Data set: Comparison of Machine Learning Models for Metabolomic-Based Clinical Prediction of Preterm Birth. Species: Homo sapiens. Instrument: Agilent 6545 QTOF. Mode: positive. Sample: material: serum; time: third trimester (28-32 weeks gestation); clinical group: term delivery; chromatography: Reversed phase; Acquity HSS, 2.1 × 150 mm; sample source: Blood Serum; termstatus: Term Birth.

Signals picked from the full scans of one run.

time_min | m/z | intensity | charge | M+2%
5.60 | 287.174 | 1.9e3 | - | -
5.60 | 444.315 | 1.7e3 | 1 | -
5.61 | 281.098 | 1.6e3 | - | -
5.61 | 237.109 | 1.5e3 | - | -
5.62 | 249.109 | 3.6e3 | 1 | -
5.62 | 331.150 | 3.4e3 | 1 | -
5.62 | 209.201 | 2.5e3 | 1 | -
5.62 | 313.125 | 1.3e3 | - | -
5.62 | 388.231 | 1.3e3 | 1 | -
5.62 | 271.114 | 4.8e3 | 1 | -
5.62 | 611.359 | 3.5e3 | 1 | -
5.62 | 285.166 | 3.2e3 | 1 | -
5.62 | 217.081 | 2.1e3 | - | -
5.62 | 221.077 | 1.9e3 | - | -
5.62 | 155.106 | 1.0e3 | - | -
5.63 | 205.083 | 1.9e3 | - | -
5.63 | 238.141 | 2.9e3 | - | -
5.63 | 135.554 | 2.1e3 | - | -
5.63 | 307.150 | 1.9e3 | - | -
5.63 | 109.101 | 1.4e3 | - | -
5.63 | 315.155 | 1.1e3 | - | -
5.63 | 172.028 | 1.0e3 | - | -
5.64 | 173.117 | 6.9e3 | 1 | -
5.64 | 251.125 | 3.2e3 | - | -
5.64 | 131.001 | 2.9e3 | - | -
5.64 | 275.079 | 2.9e3 | - | -
5.64 | 337.124 | 2.6e3 | 1 | -
5.64 | 213.110 | 2.3e3 | - | -
5.64 | 210.102 | 2.1e3 | 2 | -
5.64 | 208.130 | 2.3e3 | 1 | -
5.64 | 186.222 | 1.5e3 | - | -
5.64 | 292.069 | 1.0e3 | - | -
5.65 | 167.118 | 3.4e3 | 1 | -
5.65 | 581.312 | 1.2e3 | - | -
5.65 | 99.080 | 1.1e3 | - | -
5.65 | 419.223 | 4.0e3 | 1 | -
5.65 | 265.140 | 2.7e3 | 1 | -
5.65 | 184.073 | 8.8e2 | - | -
5.66 | 303.119 | 1.5e3 | 1 | -
5.67 | 447.254 | 1.1e3 | - | -
